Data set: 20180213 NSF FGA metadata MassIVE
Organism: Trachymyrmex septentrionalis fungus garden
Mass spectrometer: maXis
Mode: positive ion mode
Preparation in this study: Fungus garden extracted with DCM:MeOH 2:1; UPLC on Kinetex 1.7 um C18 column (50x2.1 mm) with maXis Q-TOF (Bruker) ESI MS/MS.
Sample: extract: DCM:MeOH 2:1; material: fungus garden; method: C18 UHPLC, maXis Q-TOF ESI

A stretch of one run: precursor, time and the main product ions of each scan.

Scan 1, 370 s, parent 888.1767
100.9504 ... 6; 252.8735 ... 9; 267.1574 ... 100; 268.1257 ... 6; 285.1353 ... 8; 290.8713 ... 8;
290.9403 ... 7; 296.1232 ... 10; 315.0670 ... 4; 356.9982 ... 9; 371.1680 ... 7; 403.3351 ... 7;
432.7687 ... 5; 467.1953 ... 8; 469.2068 ... 4; 532.6834 ... 4; 622.0264 ... 5; 641.1305 ... 5;
643.9993 ... 24; 645.0251 ... 3; 651.2065 ... 8; 755.0276 ... 4; 787.9832 ... 4; 802.8828 ... 7;
812.0219 ... 8; 825.1135 ... 7; 831.0645 ... 8; 841.0124 ... 3

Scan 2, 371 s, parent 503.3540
97.9920 ... 10; 107.0820 ... 9; 149.0940 ... 10; 174.9372 ... 8; 301.0300 ... 7; 307.0620 ... 5;
315.2590 ... 8; 319.0994 ... 5; 322.9771 ... 9; 327.2419 ... 9; 341.1085 ... 6; 389.2272 ... 7;
420.0209 ... 7; 421.2267 ... 7; 441.8605 ... 7; 444.2916 ... 7; 447.8009 ... 6; 450.1352 ... 8;
468.0508 ... 8; 503.3596 ... 100

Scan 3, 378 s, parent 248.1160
101.0614 ... 12; 123.0098 ... 22; 136.9919 ... 12; 139.0520 ... 19; 140.0082 ... 12; 141.0181 ... 13;
148.0837 ... 14; 166.9979 ... 50; 173.0710 ... 13; 177.0451 ... 7; 185.0112 ... 97; 186.0127 ... 25;
187.0031 ... 9; 188.1140 ... 9; 189.0072 ... 18; 203.0228 ... 100; 204.0262 ... 13; 206.1312 ... 12;
213.0885 ... 15; 220.8916 ... 11; 221.0361 ... 52; 221.1128 ... 8; 221.2160 ... 5

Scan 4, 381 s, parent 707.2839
174.2201 ... 7; 257.0692 ... 7; 289.0998 ... 8; 330.2264 ... 6; 337.1051 ... 7; 355.2057 ... 6;
363.9790 ... 7; 365.0810 ... 8; 365.1379 ... 100; 366.1315 ... 14; 367.1337 ... 5; 381.1157 ... 6;
399.2728 ... 6; 461.2505 ... 6; 471.2498 ... 7; 476.7075 ... 5; 478.2013 ... 7; 479.2469 ... 12;
527.2235 ... 6; 539.4053 ... 7; 565.4985 ... 7; 589.2906 ... 5; 592.0920 ... 5; 622.0125 ... 9;
623.0774 ... 5; 644.0152 ... 6; 645.0106 ... 5; 688.0425 ... 6

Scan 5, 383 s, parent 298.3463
102.0354 ... 9; 135.0139 ... 13; 155.0831 ... 7; 158.1810 ... 13; 165.9752 ... 100; 166.9825 ... 21;
172.9617 ... 6; 183.9905 ... 6; 186.2188 ... 7; 197.0380 ... 5; 197.1302 ... 5; 198.1237 ... 7;
211.1454 ... 6; 231.0709 ... 6; 240.1492 ... 12; 254.2856 ... 11; 267.0246 ... 4; 267.1447 ... 6;
267.9956 ... 8; 268.0209 ... 13; 269.0173 ... 6; 298.3425 ... 70

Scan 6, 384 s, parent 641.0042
218.9729 ... 16; 320.1938 ... 24; 353.2093 ... 23; 369.0376 ... 18; 373.1445 ... 12; 393.9695 ... 16;
397.1367 ... 20; 398.9679 ... 27; 424.7343 ... 25; 448.7461 ... 11; 539.9822 ... 19; 540.0123 ... 18;
560.8442 ... 11; 564.9583 ... 13; 582.0167 ... 15; 590.0120 ... 18; 602.0307 ... 100; 602.1863 ... 24;
603.0180 ... 13; 603.0602 ... 13; 617.9746 ... 20; 621.4220 ... 18; 639.3210 ... 15

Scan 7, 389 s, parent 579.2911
135.0455 ... 18; 145.1034 ... 11; 153.0810 ... 17; 188.9552 ... 15; 193.0369 ... 8; 215.0726 ... 6;
251.0825 ... 7; 261.1267 ... 9; 290.2005 ... 8; 292.9867 ... 9; 301.0450 ... 12; 301.1447 ... 100;
302.0901 ... 6; 303.9478 ... 4; 331.2103 ... 6; 338.1088 ... 6; 381.1732 ... 6; 411.0945 ... 9;
439.3947 ... 8; 497.2548 ... 7; 500.1543 ... 7; 520.1738 ... 15; 577.3220 ... 4

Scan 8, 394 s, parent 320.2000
105.0711 ... 100; 106.0514 ... 9; 133.0995 ... 11; 135.0073 ... 16; 171.0629 ... 34; 180.0654 ... 44;
189.0177 ... 16; 189.0773 ... 14; 223.0353 ... 5; 226.2451 ... 12; 275.1548 ... 12; 276.0473 ... 8;
285.8774 ... 13; 293.0630 ... 10

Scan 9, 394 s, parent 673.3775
101.0569 ... 10; 111.0419 ... 21; 129.0487 ... 18; 141.0920 ... 10; 142.0861 ... 7; 155.0694 ... 79;
171.0487 ... 7; 173.0800 ... 100; 174.0825 ... 19; 181.0220 ... 6; 193.1174 ... 16; 199.0955 ... 9;
211.1318 ... 16; 217.1051 ... 27; 229.1396 ... 10; 230.1462 ... 9; 233.2286 ... 6; 255.1563 ... 38;
345.1514 ... 23; 383.2108 ... 8; 401.2109 ... 30; 402.2166 ... 11; 404.1832 ... 8; 445.2444 ... 26;
446.2540 ... 8; 483.2957 ... 11; 599.2441 ... 6; 673.3811 ... 23

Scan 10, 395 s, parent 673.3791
102.0610 ... 12; 111.0442 ... 34; 129.0532 ... 22; 147.1156 ... 10; 155.0680 ... 100; 173.0798 ... 67;
174.0838 ... 10; 176.8847 ... 12; 177.0852 ... 11; 191.1016 ... 12; 200.0341 ... 14; 211.1293 ... 62;
217.1077 ... 22; 255.1308 ... 14; 255.1589 ... 17; 257.1898 ... 10; 274.1812 ... 14; 277.1465 ... 9;
324.7886 ... 13; 327.1478 ... 10; 345.1576 ... 10; 401.2210 ... 62; 404.1872 ... 9; 440.2680 ... 17;
445.2374 ... 29; 483.3139 ... 10; 573.2953 ... 12; 673.3755 ... 35

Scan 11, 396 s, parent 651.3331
95.0814 ... 4; 155.0705 ... 3; 175.1050 ... 2; 183.0980 ... 4; 189.0432 ... 2; 223.1110 ... 2;
275.0281 ... 3; 338.6828 ... 3; 342.2346 ... 1; 345.2420 ... 2; 390.9832 ... 2; 401.2217 ... 2;
404.1790 ... 3; 448.1869 ... 3; 449.2564 ... 2; 479.2601 ... 2; 486.6965 ... 2; 489.0138 ... 2;
507.2989 ... 2; 520.0812 ... 2; 533.4731 ... 2; 537.3574 ... 2; 543.1849 ... 3; 544.1964 ... 2;
554.2997 ... 2; 557.9162 ... 3; 599.2462 ... 2; 651.3359 ... 100

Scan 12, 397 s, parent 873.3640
404.1836 ... 13; 448.1742 ... 100; 449.1804 ... 19; 450.1729 ... 6

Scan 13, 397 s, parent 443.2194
100.0389 ... 34; 115.0822 ... 18; 119.0013 ... 16; 119.0658 ... 11; 120.0936 ... 15; 131.0343 ... 9;
152.0691 ... 8; 152.8902 ... 16; 155.0173 ... 100; 184.0410 ... 10; 184.0969 ... 12; 198.0994 ... 12;
228.0671 ... 21; 238.2153 ... 12; 265.0114 ... 10; 271.0764 ... 10; 272.0585 ... 50; 272.1633 ... 11;
272.9248 ... 8; 273.0640 ... 8; 273.1016 ... 10; 287.2128 ... 18; 331.1447 ... 11; 377.2108 ... 7;
382.0013 ... 16; 382.1989 ... 19; 383.2232 ... 10; 425.2036 ... 8

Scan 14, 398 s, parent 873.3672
404.1836 ... 21; 405.1854 ... 8; 448.1742 ... 100; 449.1783 ... 23; 450.1805 ... 7

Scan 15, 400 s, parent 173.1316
115.0393 ... 4; 116.0601 ... 14; 116.0764 ... 9; 129.0723 ... 17; 131.0831 ... 100; 132.0671 ... 7;
132.0909 ... 18; 141.0571 ... 6; 143.0834 ... 3; 155.0571 ... 6; 158.0638 ... 8; 160.0853 ... 5

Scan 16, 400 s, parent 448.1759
131.0791 ... 2; 136.0193 ... 2; 157.0207 ... 2; 173.1299 ... 13; 179.0110 ... 3; 185.1328 ... 6;
191.1483 ... 4; 203.1247 ... 2; 208.1395 ... 4; 209.0951 ... 2; 232.0349 ... 3; 236.0573 ... 2;
248.1633 ... 2; 255.1981 ... 2; 263.1165 ... 2; 269.1604 ... 2; 280.2112 ... 1; 281.2279 ... 2;
300.0549 ... 7; 404.1900 ... 44; 405.1916 ... 11; 406.1871 ... 3; 411.3054 ... 2; 420.1241 ... 2;
445.2964 ... 2; 446.2326 ... 3; 446.2665 ... 2; 448.1785 ... 100

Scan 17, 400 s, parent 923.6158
301.2104 ... 3; 323.1957 ... 100; 324.2015 ... 31; 329.2018 ... 3; 341.2066 ... 84; 342.2128 ... 14

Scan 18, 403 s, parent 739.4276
133.0869 ... 2; 213.1436 ... 2; 215.0957 ... 2; 218.1214 ... 2; 234.1526 ... 3; 302.1571 ... 4;
347.9115 ... 2; 386.2287 ... 2; 400.1330 ... 1; 403.1436 ... 2; 404.1826 ... 1; 411.2030 ... 3;
416.2281 ... 4; 475.1494 ... 3; 477.2887 ... 2; 498.2614 ... 2; 558.9592 ... 2; 579.3502 ... 2;
579.9411 ... 2; 580.3358 ... 2; 612.1093 ... 2; 617.2556 ... 1; 669.0269 ... 3; 681.3234 ... 3;
695.5485 ... 2; 730.4479 ... 2; 737.6081 ... 2; 739.4240 ... 100

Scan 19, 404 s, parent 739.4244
217.0967 ... 3; 279.1717 ... 5; 291.1072 ... 3; 357.1690 ... 4; 359.0272 ... 5; 393.2064 ... 6;
398.2074 ... 3; 398.2513 ... 7; 448.1757 ... 6; 495.2711 ... 4; 497.3494 ... 6; 498.2480 ... 4;
536.1346 ... 4; 587.0663 ... 4; 624.3666 ... 3; 648.2112 ... 6; 677.3514 ... 2; 681.3450 ... 4;
702.0651 ... 3; 709.0635 ... 3; 737.3353 ... 2; 739.4193 ... 100

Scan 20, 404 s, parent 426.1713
119.0558 ... 12; 151.0965 ... 9; 154.0057 ... 9; 155.0141 ... 13; 159.0645 ... 12; 167.9814 ... 10;
179.0403 ... 14; 181.1201 ... 12; 219.0069 ... 29; 221.0565 ... 8; 234.0146 ... 100; 246.9981 ... 21;
248.9955 ... 9; 259.1785 ... 28; 262.0098 ... 67; 273.0942 ... 9; 299.0632 ... 12; 329.0890 ... 13;
331.0658 ... 11; 339.1645 ... 15; 341.1623 ... 10; 344.0851 ... 51; 345.0909 ... 23; 347.6819 ... 8;
357.1685 ... 10; 360.1182 ... 12; 373.2242 ... 9; 393.1936 ... 28

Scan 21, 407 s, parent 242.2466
102.0892 ... 15; 106.0734 ... 16; 108.0528 ... 15; 113.0585 ... 7; 130.1220 ... 12; 134.0736 ... 12;
161.0923 ... 9; 186.1875 ... 7; 191.1410 ... 8; 242.2460 ... 100

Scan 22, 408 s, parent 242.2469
102.0877 ... 5; 114.0908 ... 10; 129.9802 ... 8; 130.1281 ... 6; 133.0641 ... 8; 142.0803 ... 5;
143.0829 ... 6; 144.1409 ... 10; 157.1015 ... 5; 170.0782 ... 7; 173.0939 ... 5; 225.1347 ... 6;
242.2458 ... 100

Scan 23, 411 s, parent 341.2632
98.9756 ... 8; 109.0959 ... 5; 123.1088 ... 7; 133.0909 ... 4; 134.0673 ... 5; 157.0929 ... 5;
167.1016 ... 5; 167.9907 ... 11; 190.0097 ... 3; 191.1385 ... 100; 192.1389 ... 9; 198.1803 ... 6;
217.1662 ... 7; 256.2636 ... 7; 264.1116 ... 4; 323.2231 ... 3; 341.2618 ... 16

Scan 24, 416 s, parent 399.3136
115.9580 ... 77; 133.9676 ... 39; 155.0164 ... 55; 177.0304 ... 62; 201.9666 ... 50; 205.0632 ... 72;
208.9850 ... 71; 217.1598 ... 38; 220.2049 ... 88; 221.9189 ... 34; 238.1749 ... 54; 247.9279 ... 24;
254.9257 ... 66; 299.1777 ... 56; 310.1174 ... 55; 317.1871 ... 24; 319.9464 ... 29; 333.9452 ... 41;
334.9419 ... 48; 337.2038 ... 77; 341.1797 ... 100; 345.0554 ... 34; 357.1485 ... 35; 358.1637 ... 90;
393.9716 ... 45; 395.9632 ... 32

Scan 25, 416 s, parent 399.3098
95.0805 ... 9; 115.9562 ... 8; 128.9473 ... 3; 191.0435 ... 9; 205.0315 ... 15; 259.9926 ... 6;
285.2444 ... 7; 299.1405 ... 7; 302.1624 ... 12; 311.9483 ... 13; 317.0018 ... 8; 317.1460 ... 8;
321.2008 ... 5; 341.1740 ... 7; 359.2309 ... 3; 371.9765 ... 5; 376.9880 ... 10; 384.3307 ... 7;
394.9393 ... 6; 399.3073 ... 100

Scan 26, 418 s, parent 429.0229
124.1191 ... 6; 131.0653 ... 13; 135.0075 ... 8; 167.9928 ... 29; 168.9932 ... 23; 169.9849 ... 11;
194.1099 ... 15; 199.0256 ... 15; 215.0837 ... 11; 218.9832 ... 10; 234.0085 ... 11; 234.0332 ... 10;
234.0635 ... 14; 235.0328 ... 13; 238.2533 ... 11; 262.0347 ... 100; 263.0342 ... 32; 263.2532 ... 6;
264.0325 ... 22; 309.2721 ... 8; 311.3001 ... 21; 312.3109 ... 6; 339.1878 ... 12; 345.2313 ... 10;
346.1991 ... 10; 351.1570 ... 6; 378.1178 ... 9; 411.2804 ... 10

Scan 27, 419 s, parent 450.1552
107.0481 ... 8; 119.0460 ... 3; 135.0790 ... 100; 136.0831 ... 9; 260.0237 ... 6; 316.0814 ... 12;
394.0945 ... 7; 450.1558 ... 18

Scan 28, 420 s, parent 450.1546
107.0485 ... 31; 116.0011 ... 6; 121.0241 ... 10; 135.0782 ... 100; 136.1069 ... 10; 139.9787 ... 7;
154.1485 ... 11; 164.1360 ... 10; 167.9959 ... 13; 169.9790 ... 6; 187.1377 ... 7; 188.1395 ... 6;
196.9445 ... 5; 213.0903 ... 6; 227.1087 ... 11; 245.0658 ... 9; 251.0652 ... 4; 260.0130 ... 18;
262.0045 ... 9; 316.0797 ... 11; 331.2164 ... 6; 391.2669 ... 10; 393.9590 ... 8; 407.0323 ... 6;
419.1841 ... 6; 437.1673 ... 7; 447.3644 ... 4; 450.1571 ... 40

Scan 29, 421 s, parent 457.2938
108.0539 ... 15; 162.1245 ... 20; 173.0771 ... 16; 208.1305 ... 11; 209.1526 ... 11; 220.0140 ... 11;
227.0654 ... 15; 239.0990 ... 6; 257.1530 ... 11; 270.2999 ... 5; 283.1899 ... 11; 316.7774 ... 14;
331.2180 ... 9; 333.1416 ... 7; 340.2154 ... 8; 341.1825 ... 16; 357.2521 ... 10; 368.9547 ... 7;
376.1615 ... 9; 396.2690 ... 9; 399.0886 ... 8; 399.1422 ... 12; 455.4293 ... 12; 457.2892 ... 100

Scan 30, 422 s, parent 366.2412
166.1488 ... 8; 166.9766 ... 6; 176.1036 ... 5; 184.0694 ... 8; 197.9514 ... 6; 198.9588 ... 7;
200.9532 ... 6; 243.1479 ... 9; 276.9644 ... 7; 294.1597 ... 11; 295.1569 ... 9; 305.1378 ... 6;
307.2008 ... 10; 318.8230 ... 9; 324.3206 ... 5; 347.0524 ... 4; 351.2131 ... 11; 366.2421 ... 100
